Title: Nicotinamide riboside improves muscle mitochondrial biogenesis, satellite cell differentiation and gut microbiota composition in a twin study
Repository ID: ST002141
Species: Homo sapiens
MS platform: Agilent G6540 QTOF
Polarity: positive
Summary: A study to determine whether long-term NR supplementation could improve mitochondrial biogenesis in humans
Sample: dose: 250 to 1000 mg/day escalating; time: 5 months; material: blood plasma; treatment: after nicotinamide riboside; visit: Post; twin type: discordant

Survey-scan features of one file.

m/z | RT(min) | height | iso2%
144.138 | 1.01 | 2.9e3 | -
432.311 | 1.01 | 2.4e3 | -
725.557 | 1.02 | 4.1e3 | -
703.576 | 1.03 | 2.6e5 | 9
184.073 | 1.03 | 4.0e3 | -
570.457 | 1.03 | 2.8e3 | -
408.368 | 1.03 | 2.6e3 | -
741.530 | 1.03 | 2.5e3 | -
701.560 | 1.04 | 1.5e5 | -
1404.126 | 1.04 | 2.3e3 | 88
286.202 | 1.05 | 1.5e5 | 2
61.039 | 1.05 | 3.1e4 | -
121.071 | 1.05 | 4.9e3 | -
689.559 | 1.07 | 2.2e4 | 10
193.097 | 1.07 | 2.9e3 | -
687.543 | 1.07 | 2.7e3 | -
675.544 | 1.09 | 7.4e4 | 8
673.528 | 1.09 | 2.6e4 | -
414.301 | 1.11 | 1.5e4 | 5
142.122 | 1.11 | 5.4e3 | -
661.526 | 1.11 | 3.2e3 | 12
647.512 | 1.12 | 8.9e3 | 10
360.275 | 1.12 | 4.6e3 | -
220.118 | 1.12 | 4.1e3 | -
450.322 | 1.13 | 3.5e4 | 5
432.311 | 1.13 | 3.3e4 | 6
494.359 | 1.13 | 1.2e4 | 7
921.617 | 1.13 | 6.7e3 | 16
899.635 | 1.13 | 5.2e3 | 14
472.303 | 1.13 | 3.9e3 | -
488.277 | 1.13 | 3.6e3 | 17
120.065 | 1.14 | 2.4e3 | -
284.185 | 1.15 | 3.3e3 | -
588.363 | 1.15 | 2.7e3 | -
272.186 | 1.15 | 2.6e3 | -
468.389 | 1.15 | 2.5e3 | -
139.050 | 1.16 | 5.2e3 | -
394.353 | 1.16 | 4.1e3 | -
260.186 | 1.17 | 2.0e4 | -
192.159 | 1.17 | 1.7e4 | -
508.375 | 1.17 | 6.2e3 | 8
550.387 | 1.18 | 3.5e3 | -
568.339 | 1.19 | 1.3e4 | -
506.360 | 1.19 | 7.6e3 | -
144.982 | 1.20 | 8.2e3 | -
570.355 | 1.20 | 6.5e3 | -
676.284 | 1.20 | 2.5e3 | -
544.340 | 1.21 | 6.3e4 | -
524.372 | 1.22 | 2.2e5 | 5
546.354 | 1.22 | 2.6e4 | 12
103.955 | 1.22 | 2.9e3 | -
1067.705 | 1.22 | 2.6e3 | 55
1047.733 | 1.23 | 4.6e3 | 18
1003.708 | 1.23 | 2.5e3 | -
522.357 | 1.24 | 3.0e5 | -
480.346 | 1.24 | 7.1e4 | 5
1045.719 | 1.24 | 6.9e3 | -
1001.694 | 1.24 | 3.0e3 | -
542.324 | 1.25 | 1.1e4 | -
1043.705 | 1.25 | 6.6e3 | -
118.086 | 1.25 | 3.9e3 | -
510.356 | 1.26 | 1.7e4 | 4
592.470 | 1.26 | 4.9e3 | -
241.205 | 1.27 | 2.0e4 | -
1041.686 | 1.27 | 6.6e3 | -
118.123 | 1.27 | 3.4e3 | -
520.341 | 1.28 | 3.8e5 | -
1015.672 | 1.29 | 3.2e4 | -
552.401 | 1.29 | 7.0e3 | -
496.341 | 1.30 | 1.0e6 | 4
991.673 | 1.30 | 6.7e4 | 14
184.074 | 1.30 | 1.8e4 | -
332.244 | 1.30 | 1.5e4 | -
534.296 | 1.30 | 3.7e3 | 16
478.330 | 1.30 | 3.2e3 | -
550.387 | 1.31 | 2.5e4 | -
518.323 | 1.31 | 1.5e4 | -
1063.672 | 1.31 | 1.1e4 | -
572.369 | 1.31 | 9.1e3 | 14
564.438 | 1.31 | 4.8e3 | -
1013.655 | 1.31 | 2.5e3 | -
568.340 | 1.32 | 1.1e5 | -
1039.673 | 1.32 | 1.5e4 | -
538.387 | 1.32 | 5.5e3 | 7
570.355 | 1.33 | 4.4e4 | -
494.324 | 1.33 | 2.3e4 | -
1019.703 | 1.33 | 1.3e4 | 17
1087.672 | 1.33 | 5.5e3 | -
1111.673 | 1.33 | 3.2e3 | -
566.321 | 1.33 | 2.9e3 | -
1113.686 | 1.33 | 2.7e3 | -
544.341 | 1.34 | 3.9e5 | -
548.369 | 1.34 | 1.6e4 | -
482.325 | 1.34 | 7.0e3 | -
1089.685 | 1.34 | 4.9e3 | -
1091.702 | 1.34 | 4.7e3 | -
536.372 | 1.34 | 3.3e3 | -
1093.715 | 1.34 | 3.1e3 | -
546.355 | 1.35 | 1.1e5 | -
1067.704 | 1.35 | 2.1e4 | -
289.047 | 1.35 | 1.3e4 | 43
114.066 | 1.36 | 2.3e6 | -
227.126 | 1.36 | 1.1e6 | 1
524.372 | 1.36 | 1.0e6 | 4
86.071 | 1.36 | 1.1e4 | -
59.060 | 1.36 | 5.1e3 | -
172.119 | 1.36 | 2.3e3 | -
1045.721 | 1.38 | 7.4e4 | -
1065.689 | 1.38 | 1.2e4 | -
158.154 | 1.38 | 4.6e3 | -
158.104 | 1.38 | 4.0e3 | -
672.292 | 1.38 | 2.8e3 | -
522.357 | 1.39 | 1.8e6 | -
1043.706 | 1.39 | 9.5e4 | -
542.325 | 1.39 | 4.8e4 | -
246.171 | 1.39 | 2.2e4 | -
504.345 | 1.39 | 2.6e3 | -
560.311 | 1.39 | 2.5e3 | -
468.309 | 1.40 | 1.2e4 | 6
1031.702 | 1.40 | 9.0e3 | -
1063.673 | 1.40 | 7.7e3 | -
510.357 | 1.41 | 1.3e5 | 5
1041.689 | 1.41 | 1.2e5 | -
280.155 | 1.41 | 1.3e4 | 3
1029.691 | 1.41 | 1.3e4 | -
1061.655 | 1.41 | 3.8e3 | -
682.328 | 1.41 | 3.4e3 | -
520.341 | 1.42 | 2.6e6 | -
1039.675 | 1.42 | 1.6e5 | -
502.330 | 1.42 | 4.0e3 | -
558.295 | 1.42 | 2.8e3 | -
1037.656 | 1.43 | 6.3e3 | -
1535.001 | 1.43 | 3.8e3 | 62
1027.701 | 1.43 | 3.4e3 | -
1015.675 | 1.44 | 3.9e5 | 29
1511.005 | 1.44 | 7.6e3 | 43
258.110 | 1.44 | 2.5e3 | -
496.341 | 1.46 | 6.1e6 | 4
991.675 | 1.46 | 8.3e5 | 16
508.375 | 1.46 | 4.1e4 | -
184.074 | 1.46 | 2.3e4 | -
1487.006 | 1.46 | 1.2e4 | 35
478.329 | 1.46 | 1.0e4 | -
1003.705 | 1.46 | 8.8e3 | 109
125.000 | 1.46 | 5.3e3 | -
166.063 | 1.46 | 2.4e3 | -
1013.657 | 1.47 | 1.7e4 | -
554.393 | 1.47 | 2.6e3 | -
518.324 | 1.48 | 5.9e4 | -
163.123 | 1.48 | 7.2e3 | -
534.296 | 1.48 | 6.2e3 | 16
989.657 | 1.49 | 3.7e4 | -
494.325 | 1.50 | 2.3e5 | -
508.340 | 1.50 | 6.8e3 | -
482.325 | 1.51 | 9.9e4 | 4
516.306 | 1.51 | 2.7e3 | -
202.180 | 1.52 | 1.0e4 | -
482.358 | 1.53 | 8.3e4 | 5
266.139 | 1.53 | 5.7e3 | -
137.046 | 1.54 | 3.4e4 | -
319.166 | 1.54 | 3.2e3 | -
286.104 | 1.54 | 3.1e3 | -
154.061 | 1.54 | 2.6e3 | -
250.105 | 1.54 | 2.4e3 | -
468.309 | 1.57 | 1.1e5 | 3
247.145 | 1.57 | 2.7e4 | 2
338.342 | 1.57 | 5.2e3 | -
963.641 | 1.57 | 2.5e3 | -
188.071 | 1.58 | 3.4e3 | -
490.291 | 1.58 | 3.3e3 | -
244.155 | 1.59 | 5.1e3 | -
464.283 | 1.59 | 2.6e3 | -
257.150 | 1.63 | 6.4e3 | -
151.145 | 1.64 | 3.5e4 | 1
76.076 | 1.64 | 2.8e4 | -
166.073 | 1.64 | 1.1e4 | -
258.109 | 1.64 | 2.5e3 | -
112.050 | 1.65 | 2.5e3 | -
304.212 | 1.68 | 2.3e4 | 2
466.329 | 1.68 | 2.6e3 | -
143.118 | 1.70 | 2.4e3 | -
181.053 | 1.71 | 3.9e3 | -
464.315 | 1.71 | 2.4e3 | -
232.155 | 1.72 | 5.4e4 | 1
526.294 | 1.73 | 3.2e3 | -
502.292 | 1.76 | 4.2e3 | -
160.076 | 1.77 | 4.6e4 | 1
177.102 | 1.78 | 4.5e4 | -
310.311 | 1.80 | 3.8e3 | -
512.334 | 1.80 | 2.9e3 | -
438.298 | 1.80 | 2.9e3 | -
480.309 | 1.82 | 2.8e3 | -
312.131 | 1.86 | 3.2e3 | -
478.293 | 1.88 | 4.8e3 | -
271.093 | 1.89 | 9.2e3 | -
243.134 | 1.89 | 5.9e3 | -
540.366 | 1.90 | 2.6e3 | -
240.102 | 1.92 | 9.7e3 | -
454.293 | 1.92 | 2.8e3 | -
192.106 | 1.96 | 3.9e3 | -
548.274 | 1.97 | 5.9e3 | 23
526.293 | 1.98 | 2.0e4 | -
228.196 | 1.98 | 2.8e3 | -
446.259 | 1.99 | 4.2e3 | -
528.307 | 1.99 | 4.1e3 | -
502.293 | 2.02 | 2.9e4 | -
524.275 | 2.02 | 7.0e3 | -
243.134 | 2.02 | 3.1e3 | -
402.233 | 2.03 | 8.8e3 | -
512.335 | 2.04 | 2.0e4 | 6
504.306 | 2.06 | 6.6e3 | -
482.323 | 2.07 | 1.1e4 | 6
358.207 | 2.08 | 1.2e4 | 4
480.308 | 2.09 | 1.7e4 | -
310.165 | 2.09 | 2.7e3 | -
265.119 | 2.10 | 1.1e5 | 2
309.156 | 2.10 | 1.3e4 | -
551.212 | 2.10 | 7.3e3 | 8
303.075 | 2.10 | 6.5e3 | 10
130.050 | 2.10 | 4.2e3 | -
287.101 | 2.11 | 4.4e4 | 2
468.389 | 2.13 | 2.6e3 | -
478.293 | 2.16 | 3.0e4 | -
314.181 | 2.16 | 1.2e4 | -
500.275 | 2.16 | 9.8e3 | -
297.155 | 2.16 | 2.6e3 | -
454.293 | 2.21 | 1.5e4 | 7
476.275 | 2.21 | 6.0e3 | -
230.138 | 2.21 | 2.7e3 | -
130.061 | 2.23 | 2.7e3 | -
160.133 | 2.25 | 2.0e5 | 1
218.139 | 2.26 | 6.0e4 | 2
296.149 | 2.28 | 2.4e3 | -
466.299 | 2.33 | 3.4e3 | 11
284.295 | 2.33 | 2.7e3 | -
270.155 | 2.38 | 7.0e3 | -
253.128 | 2.38 | 5.3e3 | -
275.110 | 2.38 | 3.7e3 | -
137.071 | 2.39 | 7.5e4 | -
144.982 | 2.45 | 1.0e4 | -
276.183 | 2.58 | 4.7e3 | -
198.128 | 2.61 | 3.4e3 | -
482.405 | 2.65 | 4.2e3 | -
209.102 | 2.66 | 3.6e3 | -
231.084 | 2.67 | 3.6e3 | -
350.326 | 2.67 | 2.4e3 | -
103.955 | 2.70 | 3.2e3 | -
627.534 | 2.84 | 3.2e3 | -
146.980 | 2.86 | 4.4e3 | -
121.051 | 3.04 | 8.4e3 | -
118.086 | 3.07 | 5.0e3 | -
84.911 | 3.13 | 4.5e3 | -
204.124 | 3.22 | 1.1e6 | 1
145.050 | 3.22 | 3.6e3 | -
85.028 | 3.23 | 3.4e3 | -
144.102 | 3.23 | 2.4e3 | -
544.728 | 3.29 | 3.9e3 | -
626.691 | 3.29 | 2.9e3 | -
542.730 | 3.30 | 6.0e3 | -
242.079 | 3.30 | 3.6e3 | 18
710.652 | 3.30 | 3.3e3 | -
962.534 | 3.30 | 2.6e3 | -
458.769 | 3.31 | 5.2e3 | -
794.613 | 3.31 | 3.7e3 | -
878.573 | 3.31 | 3.0e3 | -
1132.454 | 3.31 | 2.7e3 | 45
880.573 | 3.31 | 2.6e3 | -
712.651 | 3.31 | 2.4e3 | -
1048.493 | 3.32 | 2.7e3 | 39
415.281 | 3.32 | 2.4e3 | -
81.988 | 3.33 | 3.7e3 | -
79.990 | 3.34 | 4.1e4 | -
290.847 | 3.34 | 1.8e4 | 29
206.886 | 3.34 | 1.4e4 | 22
122.924 | 3.35 | 4.5e4 | 15
964.533 | 3.35 | 2.8e3 | -
796.612 | 3.35 | 2.6e3 | 39
459.307 | 3.37 | 2.5e3 | 15
158.118 | 3.41 | 4.2e3 | -
1008.073 | 3.42 | 2.5e3 | -
1006.076 | 3.42 | 2.4e3 | -
112.896 | 3.43 | 2.1e4 | -
114.893 | 3.43 | 9.7e3 | -
262.758 | 3.43 | 3.3e3 | -
336.690 | 3.44 | 3.5e3 | -
186.828 | 3.44 | 3.3e3 | -
260.761 | 3.44 | 2.9e3 | -
338.342 | 3.54 | 3.8e4 | 4
173.092 | 3.54 | 6.9e3 | -
922.010 | 3.54 | 2.6e3 | -
79.990 | 3.55 | 3.5e3 | -
146.118 | 3.60 | 3.4e4 | -
382.379 | 3.60 | 7.6e3 | -
302.124 | 3.62 | 3.6e3 | -
323.053 | 3.63 | 4.9e3 | 9
482.405 | 3.64 | 3.9e3 | -
468.389 | 3.64 | 2.4e3 | -
438.379 | 3.78 | 4.2e3 | -
394.353 | 3.78 | 4.1e3 | -
262.165 | 3.79 | 5.4e3 | -
164.074 | 3.80 | 3.4e3 | -
132.102 | 3.80 | 3.0e3 | -
144.102 | 3.86 | 6.8e4 | -
175.108 | 3.86 | 5.4e3 | -
121.051 | 3.87 | 7.5e3 | -
526.431 | 3.87 | 3.2e3 | -
452.394 | 3.87 | 2.4e3 | -
310.311 | 3.88 | 3.4e3 | -
424.363 | 3.88 | 2.6e3 | -
408.368 | 3.88 | 2.4e3 | -
130.159 | 3.91 | 3.2e3 | -
570.457 | 3.92 | 2.5e3 | -
228.196 | 3.95 | 2.4e3 | -
178.086 | 4.00 | 4.4e3 | -
198.128 | 4.01 | 3.2e3 | -
156.042 | 4.06 | 6.2e3 | 14
58.065 | 4.06 | 5.2e3 | -
118.086 | 4.07 | 1.5e6 | 1
235.166 | 4.07 | 2.0e4 | -
176.140 | 4.07 | 1.0e4 | -
162.124 | 4.07 | 8.6e3 | -
59.073 | 4.07 | 8.6e3 | -
140.068 | 4.08 | 2.9e3 | -
125.107 | 4.15 | 2.6e3 | -
130.086 | 4.22 | 4.1e4 | -
166.086 | 4.25 | 3.1e5 | 1
120.081 | 4.25 | 4.5e4 | -
132.102 | 4.32 | 3.9e5 | -
86.096 | 4.32 | 6.9e4 | -
186.113 | 4.32 | 7.9e3 | -
175.108 | 4.33 | 2.5e3 | -
132.081 | 4.35 | 3.4e3 | -
118.065 | 4.35 | 2.6e3 | -
205.098 | 4.36 | 3.7e5 | 1
188.071 | 4.36 | 1.0e5 | 1
243.053 | 4.36 | 1.1e4 | -
159.092 | 4.36 | 8.3e3 | -
146.060 | 4.36 | 7.0e3 | -
409.187 | 4.36 | 3.8e3 | -
144.081 | 4.36 | 3.4e3 | -
143.073 | 4.36 | 2.8e3 | -
209.092 | 4.37 | 1.1e4 | -
130.086 | 4.43 | 3.9e3 | -
144.102 | 4.44 | 1.2e4 | -
229.155 | 4.46 | 1.6e4 | 3
195.123 | 4.46 | 3.1e3 | -
148.097 | 4.50 | 1.2e4 | -
138.055 | 4.54 | 1.7e5 | 1
248.150 | 4.54 | 1.1e4 | -
194.118 | 4.54 | 3.0e3 | -
132.102 | 4.55 | 2.2e5 | 1
86.096 | 4.55 | 4.6e4 | -
146.980 | 4.63 | 3.0e3 | -
144.982 | 4.64 | 5.6e3 | -
122.081 | 4.64 | 2.9e3 | -
64.016 | 4.71 | 3.1e4 | -
770.847 | 4.71 | 5.9e3 | 10
105.042 | 4.71 | 4.4e3 | -
226.952 | 4.72 | 8.5e4 | 2
90.977 | 4.72 | 7.7e4 | -
158.964 | 4.72 | 3.5e4 | 2
430.913 | 4.72 | 1.7e4 | 3
362.926 | 4.72 | 1.6e4 | -
294.939 | 4.72 | 1.3e4 | -
498.899 | 4.72 | 1.0e4 | -
566.886 | 4.72 | 8.8e3 | 4
282.120 | 4.72 | 2.6e3 | -
702.860 | 4.73 | 6.4e3 | -
838.834 | 4.73 | 6.1e3 | 8
132.003 | 4.73 | 2.3e3 | -
634.873 | 4.75 | 6.8e3 | -
906.822 | 4.77 | 5.1e3 | -
1042.795 | 4.78 | 4.1e3 | 10
1450.717 | 4.79 | 2.5e3 | -
1518.704 | 4.79 | 2.3e3 | 20
1178.768 | 4.80 | 4.6e3 | 8
1110.782 | 4.80 | 4.5e3 | -
1246.755 | 4.80 | 3.5e3 | -
1314.744 | 4.80 | 3.3e3 | -
1382.730 | 4.80 | 2.7e3 | -
974.808 | 4.81 | 4.9e3 | -
161.128 | 4.85 | 2.8e4 | -
150.058 | 4.89 | 1.2e4 | -
144.982 | 4.94 | 5.7e3 | -
203.139 | 4.97 | 7.6e3 | -
394.352 | 4.99 | 2.5e3 | -
146.980 | 4.99 | 2.5e3 | -
178.087 | 5.04 | 3.1e3 | -
213.000 | 5.05 | 5.2e3 | -
403.009 | 5.05 | 4.1e3 | -
118.086 | 5.12 | 1.5e5 | 1
72.081 | 5.12 | 3.5e4 | -
148.097 | 5.12 | 2.8e3 | -
162.113 | 5.13 | 2.9e6 | 1
184.094 | 5.13 | 1.0e4 | -
116.071 | 5.14 | 4.3e5 | -
70.065 | 5.14 | 4.1e4 | -
160.034 | 5.14 | 9.9e3 | -
138.052 | 5.14 | 6.9e3 | -
158.964 | 5.14 | 2.9e3 | -
